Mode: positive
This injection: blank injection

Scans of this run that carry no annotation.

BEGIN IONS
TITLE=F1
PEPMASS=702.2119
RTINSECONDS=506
117.0935 102
207.0309 314
223.0648 704
240.1006 106
266.9939 166
281.0510 301
285.0118 333
297.0769 176
298.0817 122
299.0621 586
300.0536 189
301.0548 154
341.0147 122
355.0309 192
355.0663 355
356.0651 122
359.0286 285
362.2112 109
371.0999 999
372.1025 340
373.0989 170
429.0904 221
445.1277 327
446.1293 445
447.1156 106
521.1349 106
537.1647 109
651.1328 106
END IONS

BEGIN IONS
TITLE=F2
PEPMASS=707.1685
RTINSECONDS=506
155.0592 26
191.0834 27
223.0666 41
225.0388 60
249.9902 32
281.0543 31
285.0086 31
286.0082 31
287.0061 30
299.0602 35
299.0818 36
300.0744 59
317.0847 27
349.1679 24
355.0659 34
358.0742 32
359.0255 55
361.0333 24
371.1028 25
372.1003 82
373.1047 80
375.0733 27
431.0605 27
432.0895 31
446.1300 25
447.1126 83
704.6176 28
707.1680 999
END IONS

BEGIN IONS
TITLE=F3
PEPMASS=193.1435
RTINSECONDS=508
91.0540 119
119.0481 999
120.0604 42
135.1291 62
136.0663 40
149.0927 66
175.1214 64
191.1132 53
END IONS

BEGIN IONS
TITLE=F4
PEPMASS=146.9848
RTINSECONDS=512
123.9649 999
124.9614 54
133.9594 711
146.9829 141
END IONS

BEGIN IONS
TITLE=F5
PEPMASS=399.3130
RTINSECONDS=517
102.9417 37
115.9623 41
115.9773 50
131.1638 44
133.9744 41
165.0945 46
210.9192 50
245.1080 44
322.3383 48
333.9489 39
351.8343 46
359.3067 76
368.0042 87
378.0041 53
380.4010 64
396.3650 55
397.2966 121
399.3104 999
END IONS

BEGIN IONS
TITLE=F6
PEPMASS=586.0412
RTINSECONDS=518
97.0637 68
115.0724 68
157.1575 75
182.9647 68
205.0816 78
248.8183 85
255.0561 85
259.0365 72
275.0807 78
292.9374 89
295.1500 82
296.2744 58
310.3089 61
330.0194 102
336.9371 58
337.0994 136
348.1643 61
375.2910 65
386.2088 95
394.8495 61
409.7768 65
435.9877 58
453.2438 119
525.8544 78
554.3621 99
558.0281 269
567.4808 82
586.0476 999
END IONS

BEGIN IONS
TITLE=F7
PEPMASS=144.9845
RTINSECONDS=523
99.0418 32
121.9643 999
123.9638 59
131.9602 427
133.9624 36
144.9813 501
END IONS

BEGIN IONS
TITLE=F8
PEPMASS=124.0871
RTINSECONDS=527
83.0630 23
124.0861 999
END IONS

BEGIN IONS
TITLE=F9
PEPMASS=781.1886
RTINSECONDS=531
147.0602 53
149.0462 61
168.0599 54
175.1331 66
186.1053 44
207.0318 61
223.0623 75
255.1780 47
282.0512 60
299.0621 58
300.0658 58
331.2175 51
355.0848 112
357.0646 57
361.0211 62
372.0934 71
373.0995 53
447.1344 107
467.2962 53
503.1038 44
505.1201 44
505.3614 51
728.5573 53
737.9736 42
738.5030 44
778.8831 42
779.5181 69
781.1837 999
END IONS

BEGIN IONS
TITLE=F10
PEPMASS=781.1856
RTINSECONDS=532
87.0392 58
117.0892 61
166.1270 87
175.1366 124
184.0764 72
225.0464 61
227.0481 56
259.1078 61
267.1674 60
292.2164 63
293.2007 50
299.0580 99
300.9341 65
313.1980 58
315.1046 50
356.0627 108
357.0703 67
359.0322 72
360.0304 69
371.1012 200
372.0903 54
373.1047 97
389.7760 60
439.2832 54
505.0861 54
521.1786 54
779.5264 85
781.1918 999
END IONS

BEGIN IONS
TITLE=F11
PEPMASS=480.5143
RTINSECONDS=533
181.0716 56
184.0749 56
195.0788 62
240.8757 52
255.1199 65
256.2613 69
284.2996 69
286.2887 56
323.8256 75
349.8039 56
349.9493 52
416.7690 52
436.7779 75
468.0218 72
477.1880 52
478.2213 75
478.3286 105
480.5176 999
END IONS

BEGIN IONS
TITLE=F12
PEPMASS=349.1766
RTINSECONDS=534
136.0457 49
139.0307 73
265.1442 70
329.2460 52
347.2991 55
347.3879 46
349.1813 999
END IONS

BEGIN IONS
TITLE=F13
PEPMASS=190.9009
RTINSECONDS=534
119.0474 999
130.0838 108
148.0373 120
END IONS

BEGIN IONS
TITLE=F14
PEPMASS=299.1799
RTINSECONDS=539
120.8409 41
125.0629 45
131.0834 61
134.0781 41
165.0900 52
181.0913 54
187.0574 39
253.1754 76
257.1157 54
263.1358 43
276.9813 35
297.1491 43
299.1801 999
END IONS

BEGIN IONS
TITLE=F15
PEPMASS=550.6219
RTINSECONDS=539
95.0132 96
244.8464 46
261.1006 46
280.2613 76
291.1161 71
298.3559 76
324.9389 44
360.1151 55
380.1783 79
383.1738 60
389.2033 55
391.3130 44
393.1718 63
429.0206 74
455.3722 65
457.8893 55
493.9960 44
504.2250 46
548.0226 52
548.6271 68
550.6295 999
END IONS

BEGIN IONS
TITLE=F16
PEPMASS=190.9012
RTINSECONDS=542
95.0473 103
115.1012 99
119.0235 73
119.0488 999
120.0493 95
163.1217 73
END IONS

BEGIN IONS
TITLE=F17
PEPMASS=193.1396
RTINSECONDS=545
89.0603 72
91.0515 70
100.0777 72
119.0485 999
120.0515 116
135.0444 79
137.0346 53
165.0602 37
193.1388 538
END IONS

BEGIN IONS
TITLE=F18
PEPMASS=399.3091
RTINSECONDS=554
117.9599 76
135.0784 61
138.9438 56
158.9446 59
159.9701 89
161.0979 41
168.0712 74
183.9567 51
208.9139 43
247.9321 56
251.1239 46
259.0921 46
261.1285 56
289.9503 79
290.9233 59
311.2123 64
367.2717 46
381.2250 43
397.1780 51
397.2444 87
397.2918 181
399.3073 999
END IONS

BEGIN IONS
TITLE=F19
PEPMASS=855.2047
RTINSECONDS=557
108.0862 93
166.1257 231
225.0406 90
281.0545 114
286.0008 122
355.0678 271
357.0623 220
358.0689 122
359.0317 144
369.8755 112
371.0974 282
372.1035 165
373.1069 98
374.1156 120
415.1226 101
417.2551 106
445.1137 223
456.3370 125
577.1191 98
579.1306 104
803.5490 98
851.2337 96
851.5844 337
851.9194 321
852.2513 353
852.3635 96
852.5791 300
855.2059 999
END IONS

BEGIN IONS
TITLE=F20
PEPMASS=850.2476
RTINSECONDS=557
101.1043 124
159.1357 195
175.1339 88
205.0833 120
225.0389 133
263.1855 104
266.9956 101
281.0486 153
283.0240 140
285.0073 124
299.0588 254
343.0362 107
355.0711 410
356.0721 124
357.0623 124
371.0711 111
371.1036 999
371.9926 104
372.1046 228
372.1332 114
430.0903 94
445.1119 163
446.0981 111
503.1045 169
505.1154 124
520.2014 94
690.3614 98
816.2026 94
END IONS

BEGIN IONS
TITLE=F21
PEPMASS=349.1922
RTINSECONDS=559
161.0939 571
163.0887 547
259.1574 452
267.1526 381
284.8077 951
284.8949 452
295.1296 666
307.1702 428
321.0866 428
321.2343 475
347.1686 999
END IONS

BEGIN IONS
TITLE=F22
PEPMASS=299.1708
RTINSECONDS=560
76.0245 513
89.0539 675
93.0687 648
99.1172 594
155.1061 594
161.1349 810
215.9757 783
282.0463 756
283.1701 540
297.2391 999
END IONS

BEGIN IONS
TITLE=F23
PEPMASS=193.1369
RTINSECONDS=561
93.0662 51
100.0599 44
100.0750 81
119.0477 999
120.0531 53
138.0418 32
151.0948 90
180.9171 39
189.0166 55
END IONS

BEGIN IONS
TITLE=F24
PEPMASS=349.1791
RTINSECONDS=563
97.0632 999
137.0534 827
147.0813 861
165.0941 620
184.0141 999
237.1143 964
244.1150 620
281.1004 551
293.1424 620
303.2085 792
307.1871 689
309.9431 757
END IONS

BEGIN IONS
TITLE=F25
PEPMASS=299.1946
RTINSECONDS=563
83.0840 454
150.0388 704
158.9665 636
181.1260 613
254.1976 363
263.1644 386
279.1890 477
281.2384 363
283.1833 999
297.2139 749
END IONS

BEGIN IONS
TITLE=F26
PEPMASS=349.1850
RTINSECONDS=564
143.1049 47
171.1137 43
221.1114 37
254.9115 45
263.1256 50
281.0587 60
293.1335 41
293.1585 45
324.7813 63
329.3237 56
331.1252 47
333.2157 35
347.1920 50
349.1857 999
END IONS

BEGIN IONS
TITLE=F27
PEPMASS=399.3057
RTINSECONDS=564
111.0756 57
115.9631 140
125.0576 108
148.0825 60
150.9551 57
151.0933 89
159.9635 73
177.9839 73
235.0406 73
236.1361 95
243.1236 57
247.9236 73
249.1355 102
299.1259 80
309.9860 115
310.1852 76
326.9841 76
333.8228 64
337.1431 60
355.9818 64
357.9878 105
365.2685 64
379.2825 105
382.4066 70
397.1786 67
397.2955 159
397.3835 60
399.3103 999
END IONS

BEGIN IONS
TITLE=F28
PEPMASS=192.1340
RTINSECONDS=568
100.0822 98
119.0478 999
120.0521 84
149.9254 45
END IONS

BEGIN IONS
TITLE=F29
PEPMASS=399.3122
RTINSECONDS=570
117.9580 44
120.0523 32
190.8806 35
195.1158 35
223.0992 37
229.9147 35
232.0871 39
249.1761 42
250.9777 51
251.0379 33
270.1676 54
271.1487 47
288.9289 54
289.0544 32
313.0464 39
327.9905 60
329.2123 39
336.9744 33
349.8537 33
352.9435 37
359.9909 44
367.9921 42
374.2179 49
377.9948 79
397.1622 49
397.2339 54
397.2939 140
399.3078 999
END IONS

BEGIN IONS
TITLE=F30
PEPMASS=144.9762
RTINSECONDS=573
103.9547 30
118.9374 39
121.9659 999
123.9644 51
131.9604 317
133.9629 22
END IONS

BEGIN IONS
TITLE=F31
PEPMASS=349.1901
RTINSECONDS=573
158.9968 480
210.1175 400
308.9117 480
320.8718 500
347.1602 999
347.2985 440
END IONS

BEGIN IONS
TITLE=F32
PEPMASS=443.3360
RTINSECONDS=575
82.9558 43
123.0464 76
137.0857 73
164.0781 59
167.0735 54
192.1203 86
195.1237 49
203.0705 70
208.8761 51
211.0815 51
216.9202 78
217.0454 49
217.1135 54
238.0855 59
277.0965 51
353.1552 43
385.3274 51
398.8289 57
440.3311 59
441.1762 135
441.2980 73
443.3340 999
END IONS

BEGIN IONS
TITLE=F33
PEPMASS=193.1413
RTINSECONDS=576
89.0457 39
98.0481 33
100.0726 30
119.0479 999
120.0541 109
164.1066 48
169.9478 32
175.9725 29
193.1418 338
END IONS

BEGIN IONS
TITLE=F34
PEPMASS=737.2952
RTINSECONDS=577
79.0527 108
113.1040 95
173.0802 115
175.1294 81
199.0938 111
207.1327 88
219.1339 81
235.1065 128
251.0753 95
267.1190 132
287.1189 145
309.1682 84
313.2009 88
323.2288 81
360.9707 81
401.2097 88
431.2873 101
487.2473 84
567.2576 95
568.0668 84
569.3777 999
570.3774 510
571.3903 145
641.9407 101
671.4266 98
689.3840 91
693.4882 98
735.4904 243
END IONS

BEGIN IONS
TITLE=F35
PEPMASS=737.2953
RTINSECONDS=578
118.0827 71
133.0737 109
153.0627 74
155.1053 100
186.1236 88
197.1170 74
225.1031 62
233.1729 82
251.1849 71
283.1197 62
314.0146 65
338.8537 71
341.1736 62
341.2586 62
369.7761 94
421.0034 65
457.2556 91
471.2300 74
480.3194 85
494.9253 62
567.4451 62
569.3829 999
570.3864 616
663.9536 65
669.8522 97
675.1034 80
701.4747 85
730.4754 85
END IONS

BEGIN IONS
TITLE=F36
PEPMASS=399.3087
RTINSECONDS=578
80.0234 56
83.0472 63
101.0689 52
115.9638 115
117.9580 92
121.0574 56
123.0437 48
137.0631 56
147.9256 52
173.0688 56
196.9709 58
211.0826 48
212.9745 71
233.0691 44
243.9307 77
246.9023 44
299.9677 69
309.9483 58
316.0067 63
326.9941 54
334.9982 52
351.0867 54
370.2206 69
378.9926 52
397.1748 75
397.3362 60
397.3640 46
399.3068 999
END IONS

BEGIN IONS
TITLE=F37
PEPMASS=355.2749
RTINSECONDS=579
103.0780 378
139.0682 324
165.0523 365
183.0553 243
190.8952 756
195.0517 270
217.0460 365
220.8811 324
223.0961 230
237.0689 230
273.0867 270
281.1381 243
292.9866 257
297.2500 311
316.1401 230
331.1544 243
353.1843 338
353.2667 999
END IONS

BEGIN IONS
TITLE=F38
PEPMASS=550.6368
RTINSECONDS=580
113.1332 93
139.1459 84
190.9011 106
191.1417 132
193.0175 164
205.9057 77
209.0762 135
211.0209 116
216.9171 77
219.1340 87
249.1501 87
269.1356 74
288.8508 74
307.1443 93
311.1372 77
327.9851 103
328.2401 119
328.7111 90
330.1094 77
349.2066 71
410.2609 129
420.0192 80
468.0019 96
501.3055 93
525.4111 77
536.4139 96
548.0565 148
550.6340 999
END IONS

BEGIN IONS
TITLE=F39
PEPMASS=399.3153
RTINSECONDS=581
75.9907 263
103.0282 355
117.9601 421
119.9537 592
126.9555 302
131.9722 276
132.9439 276
135.9717 263
159.9803 276
179.0008 250
183.9505 381
195.0674 289
213.0344 289
221.0792 315
244.9259 539
251.0888 276
270.9106 276
290.9280 302
307.9818 355
310.9427 355
311.1741 263
368.0068 315
369.2114 315
379.3395 289
389.7293 263
395.9566 263
397.2049 315
397.2977 999
END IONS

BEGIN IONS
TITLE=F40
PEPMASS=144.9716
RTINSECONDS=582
103.9518 19
121.9362 15
121.9652 999
123.9630 76
131.9613 323
133.9588 104
END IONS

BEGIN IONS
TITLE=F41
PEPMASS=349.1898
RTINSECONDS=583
113.0607 344
173.0738 311
183.1416 328
203.0695 262
219.9516 426
237.8653 360
245.1344 328
251.0136 311
280.1066 393
286.0488 344
303.0812 360
307.9181 295
347.1708 999
END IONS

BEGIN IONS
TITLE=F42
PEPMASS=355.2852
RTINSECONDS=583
98.0555 78
111.0829 59
135.0854 62
154.0817 48
190.9052 46
192.1469 56
209.0576 56
251.0317 86
255.0777 64
294.1399 51
295.1519 56
327.1169 56
338.3380 54
339.2203 59
353.1535 78
355.2809 999
END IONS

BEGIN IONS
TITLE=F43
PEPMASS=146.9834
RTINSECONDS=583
122.9613 43
123.9631 999
133.9591 237
146.9795 164
END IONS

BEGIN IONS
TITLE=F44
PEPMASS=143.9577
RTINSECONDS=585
114.9545 58
116.9726 35
121.9347 28
121.9654 999
126.9673 33
130.9309 40
131.9608 518
132.0032 37
133.9733 40
END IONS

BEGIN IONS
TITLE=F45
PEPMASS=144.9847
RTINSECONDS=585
75.9458 17
103.9611 11
114.9567 12
115.9661 27
121.9657 999
123.9632 58
131.9616 387
132.9596 11
133.9576 29
134.9661 17
144.9815 511
END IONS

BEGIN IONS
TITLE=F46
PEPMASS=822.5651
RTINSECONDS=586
101.0973 73
115.0716 88
123.0510 71
215.0237 65
233.1319 115
233.1758 76
298.0993 65
308.2399 65
309.1284 82
341.1715 71
353.1899 65
425.1780 65
437.2834 71
438.2849 65
467.3114 79
483.0239 103
493.6542 94
541.8721 79
554.3686 65
577.7543 112
612.9044 68
742.9638 68
797.5360 88
808.3749 118
819.8917 76
820.2884 82
820.5905 71
822.5697 999
END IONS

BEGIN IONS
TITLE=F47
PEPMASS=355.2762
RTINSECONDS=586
137.1264 434
219.0806 565
317.0879 413
320.9805 456
321.2213 413
326.9218 999
337.1527 369
352.1037 391
353.1333 413
353.1870 391
END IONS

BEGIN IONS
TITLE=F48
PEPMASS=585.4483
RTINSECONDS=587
80.9464 38
173.0778 40
195.0994 42
197.0774 68
203.9341 58
207.1111 72
244.1052 42
285.1927 72
309.1486 44
326.1710 66
342.8177 40
397.1853 44
411.9726 40
413.9705 50
439.2520 46
455.6955 40
506.1207 42
512.3713 52
546.9882 52
560.0272 42
563.0351 42
563.5623 94
564.4916 52
565.1092 50
583.3676 42
583.4033 48
583.4374 60
585.4468 999
END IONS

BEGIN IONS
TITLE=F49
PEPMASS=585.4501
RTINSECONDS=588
85.0860 14
101.0685 13
179.0729 17
189.9773 13
190.9037 22
193.0833 13
194.0858 16
205.0439 15
246.8629 15
267.0624 13
274.9315 13
333.1665 36
342.0768 13
374.9728 13
389.7972 13
416.2382 15
417.1204 13
419.1892 13
442.8115 15
520.0053 21
524.2714 15
525.3573 15
529.4266 17
558.0058 36
563.5515 13
582.8527 18
583.2701 18
585.4495 999
END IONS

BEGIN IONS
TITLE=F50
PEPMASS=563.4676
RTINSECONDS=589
124.0910 75
125.0595 69
132.9903 87
153.0562 66
167.1437 69
173.0742 66
177.0946 69
181.1325 108
191.1076 198
197.0777 69
209.1140 819
210.1147 201
219.0961 96
237.1123 999
238.1314 90
282.2825 102
283.1603 99
293.1791 381
299.2980 66
310.3104 117
396.0032 90
403.0034 84
434.3506 81
507.4099 228
508.3995 114
524.9300 90
561.3961 159
563.4650 267
END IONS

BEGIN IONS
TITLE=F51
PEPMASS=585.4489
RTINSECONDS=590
107.0835 24
117.0919 39
119.9555 40
131.0869 27
190.1312 24
191.9006 27
207.9521 24
209.0795 42
219.0629 28
245.0545 29
248.8613 54
249.1057 24
287.9446 27
297.1757 31
303.9359 38
309.9460 38
357.1960 29
362.1942 37
369.7949 25
393.9778 30
540.9960 27
558.0110 55
570.7927 30
583.1733 27
583.2778 52
583.3184 38
583.8967 36
585.4499 999
END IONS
